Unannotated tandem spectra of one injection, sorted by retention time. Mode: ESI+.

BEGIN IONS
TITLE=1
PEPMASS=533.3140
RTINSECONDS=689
100.112 74
101.061 49
183.176 81
192.143 60
200.103 43
218.073 68
233.161 45
255.067 100
262.129 47
285.238 51
288.898 55
314.220 40
325.769 85
326.172 43
406.258 77
436.262 40
470.376 51
474.270 47
475.110 87
475.336 55
478.214 47
525.603 43
END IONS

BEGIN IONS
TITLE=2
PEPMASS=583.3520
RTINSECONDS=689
59.048 25
80.952 45
89.059 51
95.081 39
96.929 49
133.086 100
133.091 34
233.183 24
271.010 24
273.120 24
285.276 39
316.884 38
371.225 51
407.231 60
429.783 34
438.720 24
478.884 25
493.039 24
501.246 32
520.276 35
525.344 27
547.379 26
END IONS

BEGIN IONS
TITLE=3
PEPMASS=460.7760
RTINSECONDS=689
95.093 44
115.079 42
145.099 48
187.146 33
206.261 33
228.922 36
240.965 83
243.141 35
244.176 36
261.047 42
299.209 36
313.206 32
334.253 36
338.187 45
341.294 35
350.035 80
361.259 35
363.240 42
421.272 36
421.305 76
425.359 100
433.429 33
END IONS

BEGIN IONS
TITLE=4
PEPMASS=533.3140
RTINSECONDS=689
100.117 81
101.094 47
117.091 42
121.026 51
163.151 42
175.068 46
177.075 100
204.986 63
217.103 54
319.197 36
321.073 41
354.880 39
398.205 37
411.815 36
412.215 56
429.064 37
451.157 36
465.297 46
477.267 44
493.274 42
493.293 66
515.318 41
END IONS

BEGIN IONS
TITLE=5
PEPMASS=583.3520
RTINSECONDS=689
114.894 21
120.844 15
133.088 100
133.097 29
170.943 16
177.114 51
191.136 20
247.069 18
249.123 18
327.209 40
327.933 15
328.146 18
371.225 43
380.830 18
417.252 20
436.080 16
456.859 17
466.302 83
498.227 18
520.376 16
525.359 19
549.657 29
END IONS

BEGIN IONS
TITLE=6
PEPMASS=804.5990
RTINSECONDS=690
87.041 9
133.083 11
133.091 11
159.145 4
162.120 5
177.112 27
265.175 7
285.273 10
329.312 5
425.152 6
427.298 12
549.443 7
591.353 7
592.371 7
612.479 5
706.351 9
721.935 5
787.573 33
787.601 17
788.581 13
789.593 9
804.606 100
END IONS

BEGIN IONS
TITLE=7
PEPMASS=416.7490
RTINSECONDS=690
93.070 37
119.085 43
124.084 61
133.089 100
143.118 63
145.037 69
146.953 39
159.126 84
161.131 37
169.155 39
179.172 37
189.037 37
205.198 49
219.212 61
229.238 45
265.104 41
265.209 49
302.108 39
323.309 37
335.831 65
369.268 41
375.299 39
END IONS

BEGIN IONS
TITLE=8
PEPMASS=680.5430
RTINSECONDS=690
156.875 29
228.140 29
253.003 37
263.233 29
283.202 100
304.102 69
333.217 38
361.912 35
385.189 31
430.258 40
441.321 26
474.904 26
502.213 29
507.834 26
520.176 34
528.767 41
580.481 29
607.213 28
663.355 44
666.075 29
680.553 49
END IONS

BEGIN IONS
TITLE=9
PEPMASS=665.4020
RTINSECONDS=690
133.082 30
179.113 36
181.089 28
201.106 33
276.127 33
298.947 52
321.113 55
387.160 45
400.829 47
454.123 52
484.971 69
523.309 45
523.362 100
617.360 36
632.450 58
638.065 78
656.842 38
END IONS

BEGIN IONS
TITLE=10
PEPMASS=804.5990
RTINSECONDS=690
89.059 7
89.064 19
115.081 7
133.088 26
134.094 20
161.115 8
234.178 6
265.168 9
285.269 6
285.281 24
324.151 17
329.305 8
441.276 11
534.126 5
572.676 5
591.362 13
748.452 5
774.446 8
787.582 30
787.627 12
788.573 16
804.594 100
END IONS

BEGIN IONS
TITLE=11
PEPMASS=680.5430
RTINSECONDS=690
167.071 30
284.289 100
339.272 31
345.064 30
361.231 27
392.117 34
419.275 30
421.229 30
460.262 34
467.244 27
471.203 42
474.356 27
509.284 27
529.390 30
543.316 37
592.788 39
612.352 53
619.468 66
634.365 45
639.320 35
660.357 35
663.289 50
END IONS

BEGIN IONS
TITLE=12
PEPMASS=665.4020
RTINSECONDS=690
149.121 50
186.816 35
231.100 52
346.264 67
372.345 37
378.751 72
399.299 44
442.004 63
454.116 35
459.275 41
470.214 35
524.473 100
537.274 44
548.136 41
582.987 37
585.852 43
601.365 41
604.388 48
620.474 57
622.302 41
637.735 69
648.630 46
END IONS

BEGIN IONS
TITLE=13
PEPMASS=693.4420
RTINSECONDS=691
87.084 49
185.119 73
266.173 43
312.195 49
371.032 43
447.763 55
451.197 59
453.305 67
469.294 51
470.302 82
519.532 47
521.329 43
525.030 55
543.318 49
563.036 41
602.375 51
617.705 45
631.441 63
632.435 100
652.583 51
664.905 53
690.038 55
END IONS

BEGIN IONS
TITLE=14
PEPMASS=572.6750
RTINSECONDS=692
117.060 34
141.070 73
177.111 38
189.039 29
189.051 30
257.085 33
293.037 30
295.203 62
312.159 59
407.101 30
408.204 47
487.339 100
502.373 29
514.145 37
524.660 53
531.275 32
534.349 41
544.583 33
553.354 37
555.422 34
568.283 52
568.664 33
END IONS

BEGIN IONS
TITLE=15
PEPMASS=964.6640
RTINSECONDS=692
109.026 3
157.044 2
173.044 5
223.101 6
234.097 10
271.269 5
324.115 2
415.105 3
612.373 4
624.999 3
630.367 2
630.390 6
648.402 19
649.382 3
697.711 4
767.265 3
789.387 8
841.970 4
848.322 3
869.572 5
928.537 3
964.655 100
END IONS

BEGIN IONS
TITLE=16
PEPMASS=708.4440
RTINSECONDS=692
133.084 27
172.102 27
187.143 42
285.284 32
300.161 45
365.857 38
391.093 32
411.261 44
424.290 36
443.733 44
455.769 44
463.949 31
468.453 51
530.562 31
531.287 100
567.286 47
571.257 27
618.628 49
624.184 61
627.339 27
634.906 31
668.995 31
END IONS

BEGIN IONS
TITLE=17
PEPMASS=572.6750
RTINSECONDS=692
143.080 45
155.080 31
159.067 38
189.988 31
291.193 77
363.143 31
378.863 50
428.323 44
438.886 36
449.235 33
472.225 36
476.243 41
490.423 39
514.529 31
517.233 45
532.354 100
533.169 38
534.319 47
540.363 33
543.999 42
555.542 64
565.344 36
END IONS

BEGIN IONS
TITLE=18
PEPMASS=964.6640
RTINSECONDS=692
101.061 10
173.041 6
216.079 6
216.092 6
216.930 13
263.080 6
327.677 7
342.113 8
522.372 8
598.344 7
648.377 12
649.399 6
728.502 7
739.033 6
768.937 6
882.909 7
883.964 7
918.242 7
933.995 14
934.248 6
942.809 6
964.667 100
END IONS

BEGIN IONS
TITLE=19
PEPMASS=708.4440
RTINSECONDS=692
115.074 42
133.092 100
147.095 39
175.127 36
184.064 37
215.137 37
221.145 53
298.312 34
352.906 63
359.126 42
365.141 37
382.289 39
469.260 47
478.690 36
589.429 41
598.744 44
605.504 49
619.419 37
621.398 42
636.511 51
683.324 47
703.749 36
END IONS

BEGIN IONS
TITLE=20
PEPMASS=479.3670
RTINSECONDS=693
57.079 31
71.088 12
83.085 12
89.060 20
89.067 12
133.082 15
156.052 41
157.059 24
177.113 14
185.099 23
206.043 21
317.156 15
318.164 100
318.176 23
320.181 11
351.931 12
364.308 10
367.135 20
368.147 13
398.016 9
465.032 10
479.370 13
END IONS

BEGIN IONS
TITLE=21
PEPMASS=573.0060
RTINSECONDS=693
131.075 63
133.987 70
186.045 55
217.087 50
231.067 83
261.238 53
293.175 57
317.156 75
351.272 60
362.276 50
388.103 68
425.299 55
425.318 50
435.944 53
445.283 83
449.263 50
477.012 83
489.126 68
519.739 53
536.685 63
554.021 70
555.302 100
END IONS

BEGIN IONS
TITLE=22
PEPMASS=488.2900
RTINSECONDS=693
106.038 50
107.973 50
158.965 55
161.051 66
174.038 45
177.077 43
183.176 82
190.055 100
200.188 57
201.086 59
235.069 45
238.223 68
305.120 57
344.156 55
355.028 77
359.844 45
368.189 66
383.147 45
401.318 50
401.349 45
432.305 95
441.837 77
END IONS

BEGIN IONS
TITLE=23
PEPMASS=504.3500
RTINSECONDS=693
79.065 23
115.075 34
117.095 24
176.998 25
207.031 63
223.099 28
224.147 28
245.082 27
255.176 28
283.104 56
341.259 34
374.386 34
400.971 35
400.996 48
401.971 25
417.288 25
459.280 25
463.114 47
464.205 35
469.316 38
469.349 100
504.357 95
END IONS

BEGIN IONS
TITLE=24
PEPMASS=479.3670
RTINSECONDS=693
89.059 65
112.108 11
133.087 27
156.055 48
156.063 19
157.060 44
184.094 13
205.030 28
206.045 39
259.086 15
303.113 12
317.157 52
318.166 100
318.183 33
319.158 14
319.171 11
367.133 35
367.151 11
368.135 22
411.867 12
439.265 15
439.288 12
END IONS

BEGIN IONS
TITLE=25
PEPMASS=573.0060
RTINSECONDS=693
133.085 21
167.033 22
211.102 51
287.117 25
341.038 21
379.127 21
414.261 40
423.253 37
499.305 54
511.466 40
512.345 31
518.327 27
526.260 27
527.384 69
553.091 22
555.367 22
556.863 100
559.641 87
566.989 39
END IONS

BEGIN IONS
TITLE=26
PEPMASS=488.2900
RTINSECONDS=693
105.074 100
144.074 50
199.094 44
215.109 65
215.177 37
253.252 37
259.170 52
297.174 50
308.923 46
321.039 40
333.199 73
362.850 50
390.204 50
403.328 48
407.229 54
411.476 54
413.824 40
428.252 85
443.260 83
446.343 50
447.167 44
469.390 69
END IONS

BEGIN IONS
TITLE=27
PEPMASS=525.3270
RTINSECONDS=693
525.349 100
END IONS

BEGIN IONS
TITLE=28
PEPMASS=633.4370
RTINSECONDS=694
149.016 14
230.162 18
233.815 48
257.049 22
318.025 13
320.013 14
323.108 21
325.261 13
327.159 27
335.072 13
365.204 19
394.973 13
552.935 14
553.204 14
560.944 23
565.398 14
568.339 18
573.085 31
588.523 14
591.413 37
610.873 100
625.413 17
END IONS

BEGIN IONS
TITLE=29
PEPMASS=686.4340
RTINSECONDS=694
164.010 35
173.105 85
250.180 35
272.203 37
280.194 94
355.177 32
361.202 40
395.162 59
436.255 100
439.245 34
460.273 93
491.067 46
502.090 38
513.347 34
600.402 47
613.372 41
642.555 46
648.513 31
651.366 32
660.084 38
664.494 29
673.379 38
END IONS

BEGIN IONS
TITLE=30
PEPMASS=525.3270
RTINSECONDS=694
525.349 100
END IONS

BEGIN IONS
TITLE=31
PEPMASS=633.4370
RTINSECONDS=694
183.118 40
189.150 38
200.950 40
205.070 40
244.159 56
252.157 50
255.144 40
298.131 44
351.238 58
355.276 42
359.196 40
421.220 40
440.658 42
524.011 50
527.731 48
532.870 100
541.777 40
572.688 94
576.343 48
598.579 44
628.381 56
631.476 50
END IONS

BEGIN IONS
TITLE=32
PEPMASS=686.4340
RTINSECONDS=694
117.085 34
127.079 56
251.080 32
258.005 32
266.164 32
278.891 25
301.285 27
366.163 27
384.258 33
399.054 36
402.255 32
425.698 41
434.143 29
479.658 26
560.855 63
604.935 27
619.292 26
619.455 26
642.007 26
644.435 33
665.433 100
680.888 49
END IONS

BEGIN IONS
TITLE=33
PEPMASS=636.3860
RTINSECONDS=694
81.039 30
96.048 10
201.134 10
244.228 10
291.218 9
365.068 9
390.905 9
406.050 9
427.751 10
435.055 11
464.964 9
480.314 10
485.134 9
496.330 11
555.976 13
581.258 16
583.345 26
608.373 11
614.025 10
619.596 14
625.745 25
636.395 100
END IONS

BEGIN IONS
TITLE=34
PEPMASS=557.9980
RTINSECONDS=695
97.100 36
103.075 36
118.091 54
131.072 77
151.079 43
190.908 36
218.929 52
226.960 37
256.172 48
280.204 41
301.205 39
303.167 79
332.217 37
419.227 45
441.295 46
496.900 59
497.226 100
497.323 48
518.375 82
524.344 50
525.352 45
534.356 86
END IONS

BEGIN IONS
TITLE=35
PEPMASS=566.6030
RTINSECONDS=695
133.085 41
165.083 43
188.108 89
221.145 55
253.085 45
290.059 37
370.172 43
383.782 37
443.821 45
451.288 37
482.289 96
486.263 54
509.125 37
520.961 39
525.347 100
525.862 70
526.331 39
532.363 39
537.522 43
549.492 50
557.270 43
561.652 45
END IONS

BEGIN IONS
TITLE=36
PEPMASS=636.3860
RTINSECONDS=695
108.082 38
149.967 50
271.129 66
279.199 100
305.249 50
310.114 39
342.038 38
401.757 38
405.238 43
502.049 41
510.612 38
514.524 46
526.343 100
554.488 38
554.993 64
563.273 39
586.824 46
596.339 75
607.541 45
608.306 41
611.420 82
618.498 63
END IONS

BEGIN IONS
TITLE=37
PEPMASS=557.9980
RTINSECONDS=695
127.103 25
128.075 23
186.122 28
203.181 43
216.100 55
224.122 25
236.926 24
266.110 23
279.090 25
288.158 23
291.203 30
297.089 25
312.800 24
357.149 23
360.772 49
371.099 24
383.185 100
429.165 29
430.728 31
435.091 36
517.280 35
523.432 25
END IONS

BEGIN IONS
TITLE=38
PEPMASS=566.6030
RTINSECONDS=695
140.071 26
147.103 31
211.129 16
297.191 22
343.169 39
350.271 17
403.774 18
429.330 17
437.323 33
442.323 37
443.329 19
459.779 25
468.000 33
481.282 100
482.266 17
482.284 19
507.160 20
507.305 19
521.327 19
525.263 20
526.285 52
532.329 18
END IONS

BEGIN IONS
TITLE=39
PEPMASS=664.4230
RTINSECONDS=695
55.057 42
107.963 39
117.091 49
147.002 40
277.058 39
297.693 72
314.859 95
408.760 47
417.238 42
466.998 74
516.527 44
523.478 68
525.337 44
553.361 47
575.444 65
585.285 40
591.877 47
612.320 42
621.101 51
624.379 44
646.353 95
660.761 100
END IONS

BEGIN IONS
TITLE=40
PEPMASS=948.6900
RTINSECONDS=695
101.051 8
101.060 63
175.130 11
217.143 16
275.193 4
333.224 8
349.260 5
381.232 4
483.369 7
525.359 4
583.870 4
599.441 5
604.321 5
734.969 14
812.966 4
821.105 9
866.966 5
883.216 7
908.970 12
931.676 5
932.662 7
948.678 100
END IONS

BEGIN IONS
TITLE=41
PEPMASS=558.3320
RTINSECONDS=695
130.042 52
181.904 79
195.877 62
233.150 55
250.960 62
260.101 62
274.911 79
321.196 55
358.175 100
365.948 52
405.253 64
415.270 60
449.146 57
451.148 64
491.020 67
491.392 60
517.118 50
517.319 50
518.353 79
521.277 60
521.328 74
525.856 64
END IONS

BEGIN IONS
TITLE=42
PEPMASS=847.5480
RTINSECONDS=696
134.089 3
160.141 2
234.169 3
239.121 3
281.115 5
299.251 3
301.211 4
368.814 4
539.411 3
602.441 3
618.966 3
627.444 3
627.596 5
693.013 3
694.225 4
698.484 4
701.914 4
743.455 3
811.427 4
823.439 3
829.196 3
847.558 100
END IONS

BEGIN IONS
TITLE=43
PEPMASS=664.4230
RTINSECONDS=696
115.076 93
117.094 63
149.022 52
175.139 61
183.156 61
233.107 100
337.186 52
339.174 57
341.221 74
352.251 54
386.275 59
453.116 65
463.384 54
492.342 93
543.237 61
552.368 93
582.931 63
597.394 63
624.349 93
646.202 57
647.558 54
656.827 78
END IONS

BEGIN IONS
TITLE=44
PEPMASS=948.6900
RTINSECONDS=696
101.057 29
101.063 28
159.104 18
159.111 5
160.102 5
166.089 8
217.144 11
218.157 9
233.184 15
275.183 16
333.226 8
334.234 5
349.265 17
425.253 4
537.202 4
680.356 5
693.367 8
699.461 5
708.563 5
775.867 7
860.571 6
948.686 100
END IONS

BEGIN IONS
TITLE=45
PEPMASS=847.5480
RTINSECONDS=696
69.007 3
115.083 3
284.263 3
314.052 5
422.174 2
544.998 3
571.749 3
600.416 4
609.418 3
637.305 2
649.137 3
702.151 5
726.009 4
749.281 2
765.961 2
776.565 3
776.821 3
779.347 3
803.488 4
829.507 5
843.986 3
847.535 100
END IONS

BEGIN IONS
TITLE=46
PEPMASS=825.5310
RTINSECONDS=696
149.023 2
302.955 1
408.247 1
454.103 2
488.183 1
528.175 1
533.205 2
535.382 1
560.255 1
560.742 1
561.630 1
596.949 1
710.299 1
742.928 4
758.461 1
759.411 3
760.970 1
772.404 2
783.525 1
785.665 2
807.429 1
825.535 100
END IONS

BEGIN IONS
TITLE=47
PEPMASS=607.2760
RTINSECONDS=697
96.920 57
152.998 71
281.076 57
335.272 67
431.172 60
431.186 77
448.281 60
459.331 62
463.311 79
491.257 83
499.158 98
518.430 62
520.761 81
533.352 81
544.360 71
546.490 62
553.016 100
566.312 64
566.945 62
567.140 83
571.348 60
590.529 69
END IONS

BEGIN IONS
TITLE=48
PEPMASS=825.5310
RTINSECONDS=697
101.062 1
226.950 1
301.100 1
414.297 2
477.036 1
507.450 2
600.376 1
605.334 1
681.776 1
686.449 1
718.341 1
727.558 1
744.922 2
758.432 1
767.468 2
790.390 1
790.909 1
803.516 1
807.465 1
820.232 2
821.456 1
825.537 100
END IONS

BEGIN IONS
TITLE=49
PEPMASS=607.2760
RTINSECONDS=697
117.089 59
175.140 100
204.139 31
212.986 90
265.118 50
279.158 47
287.207 45
310.155 33
312.296 40
327.343 53
376.272 31
390.200 36
436.139 35
451.187 29
485.701 35
503.200 40
507.862 42
521.128 31
552.243 58
563.315 35
564.289 67
567.297 47
END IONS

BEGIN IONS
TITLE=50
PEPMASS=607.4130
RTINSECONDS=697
150.067 14
167.033 13
185.117 15
187.102 17
198.210 14
204.886 13
226.142 12
301.032 13
309.195 23
332.202 12
356.984 15
360.305 63
366.070 13
441.305 14
444.043 18
450.362 24
523.147 17
523.266 25
540.301 13
562.247 13
566.375 13
607.418 100
END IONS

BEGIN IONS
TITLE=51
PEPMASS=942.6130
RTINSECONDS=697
115.072 3
129.092 5
292.723 4
420.761 3
459.304 3
547.304 6
566.162 3
590.319 3
639.649 3
656.243 3
738.616 3
777.343 4
783.533 3
785.935 3
808.571 3
823.433 4
833.665 3
860.938 3
860.981 3
909.631 6
921.394 5
942.606 100
END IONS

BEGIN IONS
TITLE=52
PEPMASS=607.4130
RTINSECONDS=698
133.093 69
187.116 46
191.030 39
225.882 79
227.118 48
228.974 43
244.972 43
249.961 48
279.152 39
287.127 90
294.070 46
331.095 74
339.194 59
419.274 39
433.178 46
435.235 43
438.912 39
477.536 46
565.354 100
567.294 66
589.364 52
590.306 41
END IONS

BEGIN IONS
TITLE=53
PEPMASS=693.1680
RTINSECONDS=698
159.047 11
207.011 11
236.090 11
239.091 13
267.089 12
302.227 10
327.076 16
333.096 11
341.852 11
367.109 100
367.126 77
368.116 29
408.263 10
444.809 11
453.262 14
458.266 11
487.093 19
519.340 10
566.265 15
619.372 14
626.446 27
628.606 10
END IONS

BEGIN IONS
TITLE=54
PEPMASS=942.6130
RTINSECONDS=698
314.760 6
454.664 6
537.836 4
547.342 6
588.725 4
634.774 4
640.076 4
664.470 6
679.485 4
722.639 4
773.075 4
775.384 4
793.818 6
797.200 4
799.983 6
806.032 7
807.839 4
892.448 4
897.614 7
903.779 4
935.519 5
942.605 100
END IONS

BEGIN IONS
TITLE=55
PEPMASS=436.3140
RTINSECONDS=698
156.981 5
156.988 8
158.998 5
171.000 8
173.009 8
173.020 9
185.009 9
187.027 6
195.077 6
213.052 5
241.076 5
242.225 6
255.096 8
263.141 4
270.243 100
271.253 14
313.170 60
314.171 17
330.896 5
395.225 6
396.217 6
END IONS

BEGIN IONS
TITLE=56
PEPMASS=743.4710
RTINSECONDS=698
220.874 10
327.255 9
335.836 8
412.233 12
421.162 8
519.400 10
554.986 13
606.036 8
617.426 32
620.910 8
624.395 11
640.036 9
663.313 8
670.441 12
671.403 11
686.460 10
690.072 15
707.514 100
708.501 51
725.244 11
729.609 10
737.136 11
END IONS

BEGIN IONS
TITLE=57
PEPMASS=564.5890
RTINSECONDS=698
133.089 16
158.020 15
161.024 20
247.055 14
271.256 14
276.902 40
279.160 14
283.199 14
292.274 14
298.156 25
313.203 16
358.184 31
393.087 16
441.797 100
441.821 67
442.829 16
444.886 18
466.153 18
518.292 15
522.192 15
522.374 58
523.326 15
END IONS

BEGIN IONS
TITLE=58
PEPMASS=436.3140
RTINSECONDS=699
156.984 7
158.970 4
173.010 9
199.035 5
205.028 8
270.244 100
271.240 7
271.255 9
277.114 5
313.168 36
314.177 8
315.163 8
395.247 14
396.251 7
END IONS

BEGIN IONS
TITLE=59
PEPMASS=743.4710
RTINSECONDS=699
141.913 3
206.048 3
215.144 2
338.200 5
353.232 5
383.240 3
403.316 3
419.340 3
428.343 7
445.261 3
527.352 3
558.250 3
638.409 2
643.268 6
689.510 4
697.437 4
707.504 27
707.527 17
708.488 3
708.531 12
709.499 3
743.481 100
END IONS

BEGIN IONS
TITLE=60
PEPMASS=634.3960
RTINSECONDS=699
179.121 98
252.160 26
253.115 62
273.211 26
289.172 30
306.268 36
315.116 32
385.256 30
425.241 32
437.268 39
461.327 36
466.709 36
504.292 36
545.015 27
550.362 29
588.052 100
590.344 38
592.939 42
598.398 30
598.921 39
608.375 80
620.414 37
END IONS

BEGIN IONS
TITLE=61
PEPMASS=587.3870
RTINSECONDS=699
87.061 52
117.089 100
155.101 32
175.140 43
233.012 42
248.063 82
251.249 55
254.159 45
258.815 32
290.917 42
291.210 40
298.947 31
303.171 31
356.883 63
378.418 29
390.260 78
493.386 29
538.628 43
549.289 31
END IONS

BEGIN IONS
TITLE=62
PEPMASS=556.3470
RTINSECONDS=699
113.036 7
173.155 8
175.129 7
177.109 32
194.134 7
279.092 7
281.178 15
306.247 10
352.834 8
366.030 9
366.774 9
384.961 8
389.185 11
393.249 14
448.348 7
457.359 7
501.355 14
516.400 9
526.246 7
538.269 9
539.347 25
556.346 100
END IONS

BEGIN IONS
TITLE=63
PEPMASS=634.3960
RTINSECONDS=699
101.096 52
133.088 40
203.178 42
222.155 100
237.161 79
283.193 48
347.008 42
356.201 55
359.232 61
435.200 48
439.772 42
447.160 47
447.264 39
447.363 68
481.314 45
483.306 42
534.455 65
555.328 55
573.026 42
593.263 45
607.900 71
611.359 48
END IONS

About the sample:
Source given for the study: cover crops
Preparation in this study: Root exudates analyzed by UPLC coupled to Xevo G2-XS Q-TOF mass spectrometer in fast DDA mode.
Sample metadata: material: root exudate
Dataset: CoverCrop RootExudates LCMS/MS DDA
MassIVE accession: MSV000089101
